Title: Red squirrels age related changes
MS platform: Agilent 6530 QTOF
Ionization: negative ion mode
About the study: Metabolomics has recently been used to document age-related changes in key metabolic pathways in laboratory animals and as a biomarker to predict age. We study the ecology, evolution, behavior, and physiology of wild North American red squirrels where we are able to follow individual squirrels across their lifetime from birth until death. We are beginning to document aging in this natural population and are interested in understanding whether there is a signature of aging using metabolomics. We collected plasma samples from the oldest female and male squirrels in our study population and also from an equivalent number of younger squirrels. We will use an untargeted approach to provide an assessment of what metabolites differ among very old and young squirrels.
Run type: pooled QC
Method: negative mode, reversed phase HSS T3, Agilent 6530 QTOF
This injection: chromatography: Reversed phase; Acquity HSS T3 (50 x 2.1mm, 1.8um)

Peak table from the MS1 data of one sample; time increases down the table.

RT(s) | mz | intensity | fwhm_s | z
1569 | 226.978 | 1.4e3 | 43 | -
1570 | 184.907 | 1.4e3 | 14 | -
1570 | 842.629 | 2.9e3 | 10 | -
1570 | 908.621 | 1.2e3 | 5 | 1
1571 | 278.876 | 1.3e3 | 14 | -
1572 | 102.942 | 2.7e3 | 15 | -
1572 | 754.576 | 5.7e3 | 7 | 1
1572 | 822.568 | 2.0e3 | 7 | 1
1572 | 164.924 | 1.8e3 | 7 | -
1573 | 663.522 | 4.3e3 | 6 | 1
1573 | 778.362 | 1.3e3 | 7 | 1
1574 | 656.497 | 1.9e3 | 6 | -
1574 | 200.857 | 1.4e3 | 6 | -
1575 | 792.612 | 2.4e3 | 8 | 1
1576 | 119.036 | 8.1e3 | 3 | -
1576 | 173.957 | 3.0e3 | 8 | -
1576 | 956.975 | 2.3e3 | 50 | -
1576 | 844.654 | 1.9e3 | 8 | 1
1576 | 233.030 | 1.9e3 | 5 | -
1576 | 983.993 | 1.5e3 | 2 | -
1577 | 728.560 | 5.9e3 | 6 | 1
1577 | 796.553 | 1.7e3 | 6 | 1
1577 | 846.624 | 5.5e3 | 7 | 1
1577 | 914.603 | 1.6e3 | 8 | -
1577 | 836.594 | 1.3e3 | 10 | -
1578 | 782.567 | 1.7e3 | 8 | 1
1578 | 303.899 | 1.7e3 | 37 | -
1578 | 135.898 | 1.4e3 | 22 | -
1578 | 268.850 | 1.3e3 | 5 | -
1579 | 884.633 | 2.0e3 | 16 | -
1579 | 885.626 | 1.3e3 | 5 | -
1579 | 742.576 | 1.3e3 | 6 | 1
1580 | 321.210 | 1.5e3 | 12 | 1
1580 | 348.953 | 1.3e3 | 9 | -
1581 | 230.873 | 2.0e3 | 15 | -
1582 | 284.878 | 1.7e3 | 13 | -
1582 | 249.844 | 1.3e3 | 13 | -
1582 | 183.856 | 1.4e3 | 13 | -
1584 | 802.563 | 1.2e3 | 11 | 1
1585 | 259.873 | 1.3e3 | 5 | -
1585 | 583.282 | 1.3e3 | 53 | -
1586 | 102.943 | 2.8e3 | 4 | -
1586 | 203.885 | 1.3e3 | 21 | -
1586 | 289.919 | 2.0e3 | 44 | -
1586 | 812.573 | 1.4e3 | 6 | 1
1587 | 348.952 | 1.6e3 | 13 | -
1588 | 818.628 | 6.5e3 | 8 | 1
1588 | 159.946 | 2.2e3 | 19 | -
1588 | 352.920 | 1.8e3 | 4 | 1
1588 | 904.582 | 1.2e3 | 10 | 1
1588 | 173.928 | 6.2e3 | 86 | -
1589 | 967.633 | 3.2e3 | 7 | 1
1589 | 917.606 | 2.9e3 | 8 | 1
1589 | 886.617 | 1.8e3 | 8 | -
1589 | 221.902 | 1.4e3 | 11 | -
1589 | 899.647 | 7.3e3 | 7 | 1
1589 | 957.606 | 1.8e3 | 10 | 1
1589 | 808.600 | 1.5e3 | 9 | -
1589 | 428.187 | 1.3e3 | 16 | 1
1590 | 821.631 | 6.5e3 | 8 | 1
1590 | 798.564 | 2.6e3 | 7 | 1
1590 | 730.576 | 8.3e3 | 7 | 1
1590 | 173.958 | 3.8e3 | 14 | -
1590 | 889.616 | 3.0e3 | 8 | 1
1591 | 780.590 | 2.4e3 | 6 | 1
1591 | 153.869 | 3.1e3 | 73 | -
1592 | 830.574 | 1.4e3 | 5 | -
1593 | 101.025 | 2.6e3 | 7 | -
1594 | 750.535 | 2.0e3 | 6 | 1
1594 | 201.887 | 1.7e3 | 24 | -
1594 | 182.900 | 1.7e3 | 36 | -
1595 | 834.624 | 5.3e3 | 7 | 1
1595 | 352.918 | 2.0e3 | 20 | -
1595 | 115.956 | 1.7e3 | 21 | -
1595 | 654.561 | 1.6e3 | 7 | 1
1595 | 778.576 | 1.3e3 | 7 | -
1596 | 102.939 | 3.2e3 | 8 | -
1596 | 902.610 | 1.6e3 | 7 | -
1597 | 173.956 | 3.9e3 | 4 | -
1597 | 138.895 | 1.9e3 | 67 | -
1597 | 925.663 | 6.5e3 | 7 | 1
1597 | 726.536 | 3.7e3 | 6 | 1
1597 | 915.634 | 2.6e3 | 8 | 1
1597 | 983.620 | 1.7e3 | 7 | 1
1597 | 703.509 | 1.3e3 | 5 | -
1598 | 847.647 | 5.8e3 | 8 | 1
1598 | 630.560 | 3.2e3 | 6 | 1
1598 | 943.622 | 2.6e3 | 8 | 1
1598 | 640.590 | 1.5e3 | 5 | 1
1598 | 993.650 | 2.8e3 | 8 | 1
1598 | 184.906 | 1.7e3 | 37 | -
1598 | 289.921 | 1.5e3 | 4 | -
1599 | 303.901 | 1.3e3 | 6 | -
1600 | 233.029 | 1.7e3 | 6 | -
1600 | 983.987 | 1.4e3 | 5 | -
1601 | 971.657 | 1.7e3 | 7 | 1
1601 | 754.576 | 1.3e3 | 6 | 1
1602 | 832.643 | 1.4e3 | 11 | -
1603 | 674.586 | 7.3e3 | 7 | 1
1603 | 768.566 | 1.6e3 | 8 | 1
1603 | 203.884 | 1.3e3 | 11 | -
1603 | 684.615 | 3.9e3 | 6 | 1
1604 | 776.551 | 1.7e3 | 7 | 1
1604 | 773.571 | 1.7e3 | 7 | -
1604 | 872.637 | 1.4e3 | 9 | 1
1604 | 174.880 | 1.4e3 | 13 | -
1604 | 303.898 | 1.2e3 | 36 | -
1605 | 180.972 | 1.3e3 | 25 | -
1607 | 629.492 | 2.0e3 | 6 | 1
1608 | 884.641 | 1.3e3 | 8 | -
1609 | 928.626 | 1.6e3 | 14 | -
1609 | 198.931 | 2.4e3 | 129 | -
1610 | 860.640 | 5.4e3 | 13 | 1
1610 | 642.560 | 2.7e3 | 7 | -
1610 | 850.614 | 1.5e3 | 12 | 1
1611 | 738.534 | 3.6e3 | 8 | 1
1612 | 102.934 | 3.1e3 | 4 | -
1612 | 102.954 | 2.5e3 | 4 | -
1612 | 201.887 | 1.9e3 | 14 | -
1612 | 652.589 | 1.2e3 | 8 | -
1612 | 102.941 | 3.1e3 | 16 | -
1612 | 780.592 | 2.2e3 | 8 | 1
1613 | 174.879 | 1.4e3 | 9 | -
1614 | 796.577 | 6.5e3 | 6 | 1
1614 | 700.605 | 2.2e3 | 6 | 1
1615 | 700.600 | 2.0e3 | 6 | 1
1615 | 164.923 | 2.0e3 | 38 | -
1617 | 756.593 | 2.4e3 | 7 | 1
1617 | 844.642 | 1.8e3 | 8 | -
1618 | 259.872 | 2.0e3 | 31 | -
1620 | 164.924 | 1.7e3 | 12 | -
1621 | 887.570 | 1.3e3 | 38 | 1
1623 | 183.856 | 1.7e3 | 29 | -
1623 | 249.843 | 1.5e3 | 30 | -
1625 | 656.512 | 2.6e3 | 7 | -
1626 | 226.977 | 1.5e3 | 42 | -
1626 | 657.507 | 2.5e3 | 7 | -
1626 | 665.535 | 2.1e3 | 7 | 1
1627 | 655.507 | 5.8e3 | 6 | -
1627 | 474.286 | 5.8e3 | 13 | -
1629 | 102.942 | 3.2e3 | 8 | -
1630 | 913.662 | 3.3e3 | 9 | 1
1630 | 184.908 | 1.4e3 | 26 | -
1631 | 207.923 | 1.8e3 | 52 | -
1631 | 981.649 | 1.6e3 | 9 | 1
1631 | 835.646 | 3.5e3 | 9 | 1
1631 | 931.622 | 1.6e3 | 8 | 1
1631 | 903.632 | 1.4e3 | 9 | 1
1632 | 201.887 | 1.5e3 | 10 | -
1633 | 102.942 | 2.7e3 | 9 | -
1639 | 159.946 | 1.4e3 | 24 | -
1639 | 184.910 | 1.3e3 | 5 | -
1640 | 910.654 | 4.3e3 | 8 | 1
1640 | 900.628 | 1.4e3 | 9 | 1
1641 | 174.882 | 1.2e3 | 11 | -
1642 | 201.885 | 1.5e3 | 22 | -
1643 | 226.978 | 1.4e3 | 19 | -
1645 | 138.896 | 1.3e3 | 15 | -
1645 | 164.921 | 1.8e3 | 5 | -
1646 | 954.642 | 1.5e3 | 7 | -
1647 | 886.654 | 6.2e3 | 9 | 1
1647 | 876.627 | 1.7e3 | 10 | 1
1647 | 138.893 | 1.5e3 | 6 | -
1648 | 688.603 | 3.0e3 | 8 | 1
1648 | 698.630 | 1.8e3 | 9 | 1
1649 | 183.855 | 1.6e3 | 4 | -
1654 | 201.882 | 1.3e3 | 11 | -
1655 | 666.604 | 8.5e3 | 7 | 1
1655 | 750.556 | 1.3e3 | 7 | 1
1656 | 956.975 | 2.2e3 | 39 | -
1657 | 259.872 | 1.5e3 | 27 | -
1658 | 102.944 | 2.7e3 | 6 | -
1662 | 284.878 | 2.3e3 | 47 | -
1662 | 180.973 | 1.3e3 | 41 | -
1663 | 230.871 | 2.8e3 | 76 | -
1663 | 102.944 | 2.4e3 | 8 | -
1664 | 887.569 | 1.2e3 | 37 | -
1664 | 199.850 | 1.3e3 | 24 | -
1664 | 249.845 | 1.2e3 | 13 | -
1665 | 188.903 | 2.0e3 | 77 | -
1667 | 682.592 | 3.7e3 | 8 | -
1667 | 778.567 | 8.8e3 | 8 | 1
1667 | 692.621 | 3.0e3 | 8 | 1
1668 | 684.590 | 1.8e3 | 8 | 1
1668 | 683.596 | 1.9e3 | 7 | -
1669 | 132.939 | 5.1e3 | 48 | -
1672 | 102.946 | 2.7e3 | 6 | -
1672 | 138.894 | 1.4e3 | 24 | -
1673 | 164.925 | 2.1e3 | 28 | -
1673 | 201.884 | 1.4e3 | 9 | -
1677 | 205.840 | 2.9e3 | 124 | -
1677 | 945.637 | 1.6e3 | 10 | -
1677 | 115.921 | 2.9e3 | 120 | -
1677 | 861.697 | 2.5e3 | 10 | -
1677 | 226.978 | 1.4e3 | 44 | -
1677 | 115.954 | 1.3e3 | 84 | -
1678 | 849.663 | 4.7e3 | 9 | 1
1678 | 174.881 | 1.3e3 | 13 | -
1678 | 927.679 | 4.4e3 | 9 | 1
1678 | 995.667 | 1.9e3 | 8 | 1
